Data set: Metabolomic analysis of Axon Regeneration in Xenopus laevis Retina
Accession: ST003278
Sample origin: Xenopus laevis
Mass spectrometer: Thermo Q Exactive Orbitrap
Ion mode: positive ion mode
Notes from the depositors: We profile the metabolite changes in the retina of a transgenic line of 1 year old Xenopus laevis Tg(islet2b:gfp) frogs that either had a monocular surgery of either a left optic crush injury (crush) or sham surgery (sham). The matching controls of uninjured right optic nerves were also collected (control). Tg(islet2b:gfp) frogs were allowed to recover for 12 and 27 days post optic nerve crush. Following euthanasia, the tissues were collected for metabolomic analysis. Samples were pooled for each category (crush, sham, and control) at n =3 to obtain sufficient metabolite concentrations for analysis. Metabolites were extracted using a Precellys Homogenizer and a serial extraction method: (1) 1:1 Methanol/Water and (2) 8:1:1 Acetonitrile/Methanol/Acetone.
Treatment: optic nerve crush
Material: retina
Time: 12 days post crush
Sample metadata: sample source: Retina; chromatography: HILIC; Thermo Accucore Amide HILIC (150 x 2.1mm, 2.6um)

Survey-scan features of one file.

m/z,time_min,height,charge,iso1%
380.1765,0.26,2.0e5,-,-
153.1287,0.26,2.0e5,-,-
136.0504,0.26,2.0e5,-,-
158.1174,0.26,1.9e5,-,-
130.0862,0.26,1.9e5,-,-
340.3932,0.26,1.8e5,-,-
408.2443,0.26,1.8e5,-,-
122.0731,0.26,1.8e5,-,-
108.0810,0.26,1.8e5,-,-
294.2269,0.26,1.8e5,-,-
378.1973,0.26,1.8e5,-,-
366.1974,0.26,1.7e5,-,-
473.3660,0.26,1.7e5,-,-
266.1956,0.26,1.7e5,-,-
378.3568,0.26,1.7e5,-,-
171.1489,0.26,1.7e5,-,-
368.1766,0.26,1.6e5,-,-
508.3208,0.26,1.6e5,-,-
460.3104,0.26,1.6e5,-,-
603.2396,0.26,1.6e5,-,-
436.2630,0.26,1.5e5,-,-
309.2262,0.26,1.5e5,-,-
390.2398,0.26,1.5e5,-,-
327.2498,0.26,1.4e5,-,-
120.0557,0.26,1.4e5,-,-
293.1082,0.26,1.4e5,-,-
303.1410,0.26,1.3e5,-,-
252.2165,0.26,1.3e5,-,-
99.0557,0.26,1.2e5,-,-
522.3179,0.34,1.4e6,1,35
308.2422,0.34,1.1e6,1,26
320.2883,0.34,1.1e6,-,-
115.1230,0.34,1.0e6,-,-
698.4223,0.34,1.0e6,1,39
664.4612,0.34,9.8e5,1,42
69.0453,0.34,9.3e5,-,-
444.3307,0.34,9.2e5,1,29
284.3221,0.34,8.8e5,-,-
268.2110,0.34,8.8e5,-,-
493.3121,0.34,8.4e5,-,-
365.1562,0.34,8.1e5,-,-
264.0915,0.34,8.1e5,-,-
597.3382,0.34,7.8e5,1,26
708.4873,0.34,7.6e5,1,29
371.0912,0.34,7.4e5,-,-
631.2993,0.34,7.1e5,1,36
409.1823,0.34,7.0e5,-,-
587.2731,0.34,6.8e5,1,35
472.3620,0.34,6.6e5,-,-
372.2581,0.34,6.6e5,-,-
336.2733,0.34,6.3e5,-,-
326.2527,0.34,6.2e5,1,19
553.3121,0.34,6.2e5,1,28
428.3359,0.34,6.1e5,-,-
284.3387,0.34,6.0e5,-,-
366.2912,0.34,5.9e5,1,17
641.3645,0.34,5.8e5,1,31
527.2734,0.34,5.7e5,1,24
568.3406,0.34,5.7e5,1,22
621.4386,0.34,5.7e5,1,34
350.1658,0.34,5.6e5,-,-
742.4483,0.34,5.5e5,-,-
285.3272,0.34,5.5e5,-,-
387.0860,0.34,5.5e5,-,-
449.2861,0.34,5.4e5,1,22
567.3471,0.34,5.4e5,-,-
506.3231,0.34,5.3e5,1,40
615.3253,0.34,5.2e5,-,-
321.1300,0.34,5.2e5,-,-
320.2938,0.34,5.2e5,-,-
453.2083,0.34,5.2e5,-,-
543.2472,0.34,5.1e5,-,-
537.3384,0.34,5.0e5,-,-
462.2966,0.34,4.7e5,-,-
483.2470,0.34,4.7e5,-,-
571.2992,0.34,4.7e5,1,34
509.2860,0.34,4.7e5,-,-
277.1042,0.34,4.6e5,-,-
675.3253,0.34,4.6e5,1,46
495.0890,0.34,4.5e5,-,-
557.1778,0.34,4.4e5,-,-
354.2840,0.34,4.4e5,-,-
719.3516,0.34,4.3e5,-,-
111.0917,0.34,4.2e5,-,-
400.3046,0.34,4.2e5,-,-
296.2938,0.34,4.2e5,-,-
655.3994,0.34,4.1e5,-,-
405.0521,0.34,4.1e5,-,-
481.2606,0.34,3.9e5,-,-
330.3144,0.34,3.9e5,-,-
322.1344,0.34,3.8e5,-,-
511.0842,0.34,3.8e5,-,-
497.2345,0.34,3.7e5,-,-
434.2655,0.34,3.7e5,-,-
368.3512,0.34,3.7e5,-,-
340.3201,0.34,3.5e5,-,-
786.4742,0.34,3.4e5,1,53
94.0654,0.34,3.3e5,-,-
71.0820,0.34,3.3e5,-,-
322.2942,0.34,3.1e5,-,-
405.2600,0.34,3.0e5,-,-
656.3927,0.34,3.0e5,-,-
234.2039,0.34,3.0e5,-,-
91.0544,0.34,2.9e5,-,-
332.2705,0.34,2.8e5,-,-
342.1007,0.34,2.8e5,-,-
590.4245,0.34,2.7e5,-,-
302.2835,0.34,2.7e5,-,-
97.0763,0.34,2.7e5,-,-
480.2885,0.34,2.6e5,-,-
541.2606,0.34,2.6e5,-,-
265.0841,0.34,2.6e5,-,-
172.1328,0.34,2.6e5,-,-
763.3776,0.34,2.5e5,-,-
463.3006,0.34,2.5e5,-,-
338.1486,0.34,2.5e5,-,-
669.4167,0.34,2.4e5,-,-
258.3057,0.34,2.4e5,-,-
121.9744,0.34,2.4e5,-,-
407.0489,0.34,2.4e5,-,-
298.3458,0.34,2.3e5,-,-
101.1076,0.34,2.3e5,-,-
389.2499,0.34,2.3e5,-,-
254.2835,0.34,2.3e5,-,-
391.1921,0.34,2.3e5,-,-
499.2206,0.34,2.2e5,-,-
373.2187,0.34,2.2e5,-,-
502.3719,0.34,2.1e5,-,-
546.3987,0.34,2.1e5,-,-
394.3517,0.34,2.1e5,-,-
349.3284,0.34,2.0e5,-,-
421.0470,0.34,2.0e5,-,-
613.3704,0.34,1.9e5,-,-
343.3390,0.34,1.9e5,-,-
602.2356,0.34,1.9e5,-,-
75.0940,0.34,1.9e5,-,-
479.0941,0.34,1.9e5,-,-
634.4505,0.34,1.9e5,-,-
108.0809,0.34,1.8e5,-,-
729.4160,0.34,1.8e5,-,-
545.2440,0.34,1.8e5,-,-
371.2394,0.34,1.8e5,-,-
272.2940,0.34,1.8e5,-,-
608.3832,0.34,1.7e5,-,-
356.3149,0.34,1.7e5,-,-
551.3527,0.34,1.7e5,-,-
550.6268,0.34,1.7e5,-,-
204.1783,0.34,1.7e5,-,-
124.0757,0.34,1.7e5,-,-
158.1172,0.34,1.7e5,-,-
329.1926,0.34,1.7e5,-,-
617.3223,0.34,1.6e5,-,-
585.2871,0.34,1.6e5,-,-
340.2569,0.34,1.6e5,-,-
319.2817,0.34,1.6e5,-,-
380.3360,0.34,1.5e5,-,-
129.1021,0.34,1.5e5,-,-
526.2905,0.34,1.5e5,-,-
582.3677,0.34,1.5e5,-,-
678.4766,0.34,1.4e5,-,-
369.4275,0.34,1.4e5,-,-
157.1695,0.34,1.4e5,-,-
408.3673,0.34,1.4e5,-,-
116.1434,0.34,1.4e5,-,-
458.3461,0.34,1.4e5,-,-
464.2940,0.34,1.4e5,-,-
436.2623,0.34,1.3e5,-,-
328.3200,0.34,1.3e5,-,-
86.0949,0.34,1.2e5,-,-
342.2112,0.34,1.2e5,-,-
430.2638,0.34,1.2e5,-,-
705.1331,0.34,1.1e5,-,-
556.4402,0.34,9.6e4,-,-
482.4039,0.34,9.5e4,-,-
536.3637,0.36,1.2e5,-,-
366.2842,0.40,1.4e5,-,-
372.2581,0.41,8.6e5,-,-
416.2841,0.41,7.9e5,1,20
460.3102,0.41,4.5e5,-,-
516.3881,0.41,4.0e5,1,43
550.3490,0.41,3.5e5,-,-
594.3750,0.41,3.2e5,-,-
560.4141,0.41,2.6e5,-,-
604.4403,0.41,1.9e5,-,-
504.3364,0.41,1.6e5,-,-
115.1230,0.45,1.0e6,-,-
393.2085,0.45,9.0e5,1,23
365.1564,0.45,7.8e5,-,-
409.1825,0.45,7.5e5,-,-
284.3222,0.45,6.9e5,-,-
321.1302,0.45,6.6e5,-,-
631.2997,0.45,6.6e5,1,40
553.3126,0.45,6.3e5,-,-
641.3646,0.45,6.1e5,1,42
587.2737,0.45,6.0e5,1,35
437.2347,0.45,5.9e5,-,-
453.2086,0.45,5.8e5,-,-
675.3258,0.45,4.9e5,-,-
719.3516,0.45,4.8e5,1,39
571.2997,0.45,4.5e5,-,-
284.3389,0.45,4.3e5,-,-
543.2473,0.45,4.1e5,-,-
699.4256,0.45,4.1e5,-,-
497.2346,0.45,4.1e5,-,-
581.3644,0.45,3.9e5,1,41
685.3909,0.45,3.8e5,-,-
509.2864,0.45,3.5e5,-,-
121.0163,0.45,3.5e5,-,-
615.3257,0.45,3.4e5,-,-
277.1043,0.45,3.3e5,-,-
330.3147,0.45,3.2e5,-,-
625.3911,0.45,3.1e5,-,-
499.2209,0.45,2.9e5,-,-
538.3419,0.45,2.8e5,-,-
541.2608,0.45,2.7e5,-,-
528.2766,0.45,2.4e5,-,-
634.4509,0.45,2.3e5,-,-
669.4165,0.45,2.2e5,-,-
529.2704,0.45,2.1e5,-,-
356.3151,0.45,2.0e5,-,-
677.3225,0.45,2.0e5,-,-
272.2941,0.45,2.0e5,-,-
525.2870,0.45,1.8e5,-,-
200.2369,0.45,1.8e5,-,-
380.2128,0.45,1.7e5,-,-
110.0715,0.45,1.6e5,-,-
439.2212,0.45,1.6e5,-,-
438.3778,0.45,1.4e5,-,-
370.3672,0.45,1.2e5,-,-
496.4193,0.45,1.1e5,-,-
347.1668,0.45,1.0e5,-,-
87.7048,0.45,9.4e4,-,-
203.1751,0.48,7.3e5,-,-
147.1207,0.48,5.9e5,-,-
118.0864,0.48,4.0e5,-,-
284.3239,0.48,3.7e5,-,-
233.0782,0.48,2.7e5,-,-
133.1052,0.48,1.3e5,-,-
240.9666,0.48,1.2e5,-,-
258.3060,0.48,1.2e5,-,-
119.1261,0.48,1.0e5,-,-
102.1280,0.50,1.4e6,1,6
103.0950,0.50,1.1e6,-,-
144.9819,0.50,8.9e5,-,-
106.0459,0.50,7.8e5,-,-
100.1124,0.50,6.7e5,-,-
597.3386,0.50,6.6e5,-,-
90.0918,0.50,6.5e5,-,-
342.3359,0.50,5.8e5,-,-
116.1071,0.50,5.5e5,-,-
146.9801,0.50,4.0e5,-,-
94.0655,0.50,3.2e5,-,-
101.1077,0.50,3.2e5,-,-
150.1275,0.50,3.2e5,-,-
75.0940,0.50,3.0e5,-,-
659.3520,0.50,2.6e5,-,-
84.0579,0.50,2.6e5,-,-
121.9744,0.50,2.4e5,-,-
146.0187,0.50,2.3e5,-,-
108.0810,0.50,2.3e5,-,-
234.2042,0.50,2.1e5,-,-
703.3779,0.50,1.9e5,-,-
389.2500,0.50,1.8e5,-,-
608.3838,0.50,1.4e5,-,-
262.1343,0.50,1.4e5,-,-
79.0422,0.50,1.2e5,-,-
72.0814,0.50,1.1e5,-,-
314.2009,0.50,1.1e5,-,-
127.0996,0.50,8.4e4,-,-
87.7059,0.50,7.9e4,-,-
102.1281,0.57,1.4e6,1,10
212.1490,0.57,1.3e6,-,-
195.1225,0.57,1.3e6,1,7
139.1229,0.57,1.3e6,-,-
346.3100,0.57,1.3e6,1,26
182.1902,0.57,1.3e6,-,-
305.1566,0.57,1.2e6,-,-
566.3448,0.57,1.2e6,1,33
337.1459,0.57,1.2e6,1,21
261.1305,0.57,1.1e6,-,-
114.1280,0.57,1.1e6,-,-
328.2325,0.57,1.1e6,-,-
488.3574,0.57,1.1e6,1,35
331.2086,0.57,1.1e6,-,-
576.4097,0.57,1.1e6,1,35
432.2797,0.57,1.0e6,1,18
610.3708,0.57,1.0e6,1,43
196.2058,0.57,1.0e6,-,-
118.0864,0.57,1.0e6,-,-
103.0951,0.57,1.0e6,-,-
522.3185,0.57,9.9e5,1,33
116.1072,0.57,9.6e5,-,-
308.2427,0.57,9.6e5,-,-
620.4358,0.57,9.3e5,1,29
147.1208,0.57,9.2e5,-,-
79.9903,0.57,9.2e5,-,-
119.1181,0.57,8.8e5,-,-
160.1331,0.57,8.4e5,-,-
698.4231,0.57,8.3e5,1,33
313.3208,0.57,8.3e5,1,20
326.3777,0.57,8.1e5,1,26
444.3313,0.57,7.8e5,1,26
654.3969,0.57,7.8e5,1,45
277.0775,0.57,7.5e5,-,-
318.2789,0.57,7.4e5,-,-
155.1444,0.57,7.2e5,-,-
478.2925,0.57,6.9e5,1,22
476.3058,0.57,6.9e5,-,-
208.1177,0.57,6.9e5,-,-
314.3048,0.57,6.9e5,-,-
215.1252,0.57,6.7e5,-,-
146.9802,0.57,6.5e5,-,-
127.1231,0.57,6.4e5,-,-
664.4621,0.57,6.4e5,1,30
349.1827,0.57,6.3e5,-,-
336.2739,0.57,6.2e5,-,-
342.3362,0.57,6.0e5,-,-
239.1486,0.57,5.9e5,-,-
371.0917,0.57,5.8e5,-,-
258.2788,0.57,5.6e5,-,-
387.0865,0.57,5.6e5,-,-
313.1980,0.57,5.6e5,-,-
350.1662,0.57,5.5e5,-,-
366.2917,0.57,5.4e5,-,-
270.2788,0.57,5.3e5,-,-
312.2892,0.57,5.2e5,-,-
242.2839,0.57,5.2e5,-,-
368.4245,0.57,5.2e5,1,21
285.2897,0.57,5.1e5,1,20
322.1350,0.57,5.0e5,-,-
97.0765,0.57,4.9e5,-,-
348.3257,0.57,4.8e5,-,-
708.4884,0.57,4.7e5,-,-
141.1385,0.57,4.6e5,-,-
434.2661,0.57,4.6e5,-,-
299.3055,0.57,4.5e5,-,-
153.1385,0.57,4.4e5,-,-
338.2603,0.57,4.3e5,1,29
129.1387,0.57,4.2e5,-,-
742.4492,0.57,4.2e5,1,42
393.2088,0.57,4.2e5,-,-
472.3624,0.57,4.2e5,1,43
217.0775,0.57,4.2e5,-,-
520.3319,0.57,4.0e5,-,-
506.3237,0.57,4.0e5,-,-
493.3128,0.57,3.9e5,-,-
271.2741,0.57,3.9e5,-,-
462.2973,0.57,3.8e5,1,43
372.2587,0.57,3.8e5,-,-
270.3151,0.57,3.7e5,-,-
495.0899,0.57,3.7e5,-,-
91.0546,0.57,3.6e5,-,-
173.0783,0.57,3.5e5,-,-
174.1851,0.57,3.5e5,-,-
336.3103,0.57,3.4e5,-,-
400.3052,0.57,3.4e5,-,-
202.1800,0.57,3.4e5,-,-
101.1077,0.57,3.4e5,-,-
111.0919,0.57,3.3e5,-,-
527.2739,0.57,3.3e5,-,-
148.0967,0.57,3.3e5,-,-
322.2946,0.57,3.3e5,-,-
631.3001,0.57,3.3e5,-,-
188.1643,0.57,3.3e5,-,-
285.3276,0.57,3.2e5,-,-
326.2532,0.57,3.2e5,-,-
374.3411,0.57,3.2e5,-,-
597.3391,0.57,3.1e5,-,-
233.0783,0.57,3.1e5,-,-
94.0656,0.57,3.0e5,-,-
295.0879,0.57,3.0e5,-,-
587.2742,0.57,3.0e5,-,-
516.3889,0.57,2.9e5,-,-
483.2477,0.57,2.9e5,-,-
354.2844,0.57,2.8e5,-,-
557.1786,0.57,2.8e5,-,-
675.3262,0.57,2.8e5,-,-
437.2351,0.57,2.8e5,-,-
347.1302,0.57,2.7e5,-,-
564.3582,0.57,2.7e5,-,-
280.1905,0.57,2.7e5,-,-
158.1538,0.57,2.6e5,-,-
233.1744,0.57,2.6e5,-,-
155.1541,0.57,2.6e5,-,-
291.2159,0.57,2.6e5,-,-
511.0851,0.57,2.5e5,-,-
453.2089,0.57,2.5e5,-,-
752.5142,0.57,2.5e5,-,-
786.4747,0.57,2.4e5,-,-
75.0941,0.57,2.4e5,-,-
71.0821,0.57,2.3e5,-,-
230.2476,0.57,2.3e5,-,-
550.3500,0.57,2.3e5,-,-
144.1382,0.57,2.3e5,-,-
312.3620,0.57,2.2e5,-,-
334.2864,0.57,2.2e5,-,-
571.3002,0.57,2.1e5,-,-
252.1437,0.57,2.1e5,-,-
340.3205,0.57,2.1e5,-,-
416.2846,0.57,2.1e5,-,-
